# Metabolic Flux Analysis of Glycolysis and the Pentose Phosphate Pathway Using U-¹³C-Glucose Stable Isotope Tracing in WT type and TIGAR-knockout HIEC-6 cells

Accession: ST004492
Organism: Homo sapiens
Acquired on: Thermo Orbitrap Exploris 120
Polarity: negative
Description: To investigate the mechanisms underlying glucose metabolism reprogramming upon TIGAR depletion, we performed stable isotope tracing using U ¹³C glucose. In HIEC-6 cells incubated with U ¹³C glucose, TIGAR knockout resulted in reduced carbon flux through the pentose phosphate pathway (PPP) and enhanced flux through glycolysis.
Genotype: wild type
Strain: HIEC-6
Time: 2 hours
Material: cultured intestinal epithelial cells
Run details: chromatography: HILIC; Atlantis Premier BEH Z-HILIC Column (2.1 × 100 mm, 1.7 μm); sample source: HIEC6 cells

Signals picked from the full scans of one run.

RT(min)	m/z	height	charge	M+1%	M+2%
5.22	306.077	3.3e5	1	15	-
5.22	88.040	2.3e5	-	-	-
5.22	101.024	1.9e5	-	-	-
5.23	161.046	1.6e6	1	6	8
5.23	99.045	4.7e5	1	9	-
5.23	664.118	4.1e5	1	23	7
5.23	260.971	2.6e5	-	-	-
5.24	203.023	3.3e5	-	-	-
5.25	192.911	8.4e5	-	-	-
5.25	135.895	5.6e5	-	-	-
5.25	118.927	3.5e5	-	-	-
5.25	114.949	2.1e5	-	-	-
5.25	283.029	2.3e5	-	-	-
5.27	118.927	3.4e5	-	-	-
5.27	318.077	3.3e5	1	14	-
5.27	190.986	2.4e5	-	-	-
5.28	191.984	5.5e5	-	-	-
5.28	195.051	3.2e5	-	-	-
5.28	744.106	2.7e5	1	28	-
5.29	117.929	1.1e6	-	-	-
5.29	562.036	5.3e5	1	18	6
5.29	684.084	5.1e5	1	23	-
5.29	644.039	3.2e5	1	24	-
5.30	545.071	8.6e5	1	11	-
5.30	216.099	2.7e5	-	-	-
5.30	117.929	1.0e6	-	-	-
5.30	667.119	3.7e5	1	28	-
5.30	130.042	3.0e5	-	-	-
5.30	149.056	2.2e5	-	-	-
5.31	231.024	2.9e5	-	-	-
5.31	181.976	6.8e5	-	-	-
5.31	167.966	5.6e5	-	-	-
5.31	831.138	4.0e5	1	31	25
5.31	316.024	2.7e5	-	-	-
5.31	104.063	7.1e5	-	-	-
5.31	231.099	4.5e5	-	-	-
5.31	133.014	3.9e5	-	-	-
5.31	134.047	3.3e5	-	-	-
5.31	853.119	3.2e5	1	40	-
5.31	403.556	2.5e5	2	25	-
5.31	253.987	2.4e5	-	-	-
5.32	158.939	1.9e6	-	-	-
5.32	550.062	3.7e5	-	-	-
5.32	244.974	3.2e5	-	-	-
5.32	308.099	2.5e5	-	-	-
5.32	225.966	2.4e5	-	-	-
5.32	360.048	2.2e5	-	-	-
5.32	245.078	2.0e5	-	-	-
5.32	506.086	1.9e5	-	-	-
5.32	181.976	1.4e6	-	-	-
5.32	84.939	1.2e6	-	-	-
5.32	215.961	1.2e6	1	8	20
5.32	349.019	9.7e5	1	12	35
5.32	261.987	9.7e5	1	9	37
5.32	201.071	9.4e5	1	13	9
5.32	98.939	9.3e5	-	-	-
5.32	262.985	9.3e5	-	-	-
5.32	166.960	9.2e5	-	-	-
5.32	339.070	8.3e5	1	29	20
5.32	168.989	6.8e5	-	-	-
5.32	151.063	6.2e5	-	-	-
5.32	102.932	6.0e5	-	-	-
5.32	361.052	5.2e5	1	34	-
5.32	163.966	4.8e5	-	-	-
5.32	541.033	4.7e5	1	42	-
5.32	71.014	4.6e5	-	-	-
5.32	187.984	4.4e5	-	-	-
5.32	137.965	4.3e5	-	-	-
5.32	132.049	4.3e5	-	-	-
5.32	138.949	3.9e5	-	-	-
5.32	540.036	3.8e5	-	-	-
5.32	209.950	3.6e5	-	-	-
5.32	303.083	3.4e5	-	-	-
5.32	375.019	2.7e5	-	-	-
5.32	374.005	2.6e5	-	-	-
5.32	565.022	2.5e5	-	-	-
5.32	211.028	2.4e5	-	-	-
5.32	132.923	2.3e5	-	-	-
5.32	323.949	2.0e5	-	-	-
5.33	150.059	1.8e6	-	-	-
5.33	202.079	1.6e6	1	17	-
5.33	201.981	1.4e6	1	7	13
5.33	218.067	1.2e6	1	6	-
5.33	203.087	1.2e6	-	-	-
5.33	246.971	1.2e6	-	-	-
5.33	243.976	1.1e6	1	6	19
5.33	191.020	1.1e6	-	-	-
5.33	111.009	1.1e6	1	8	-
5.33	350.016	9.8e5	1	15	-
5.33	371.998	9.8e5	-	-	-
5.33	98.025	9.2e5	1	9	15
5.33	104.063	8.8e5	-	-	-
5.33	371.001	8.4e5	-	-	-
5.33	173.009	7.5e5	-	-	-
5.33	86.954	7.1e5	-	-	-
5.33	195.051	5.2e5	-	-	-
5.33	563.015	3.9e5	1	45	-
5.33	105.066	3.8e5	-	-	-
5.33	337.051	3.3e5	-	-	-
5.33	352.023	3.2e5	-	-	-
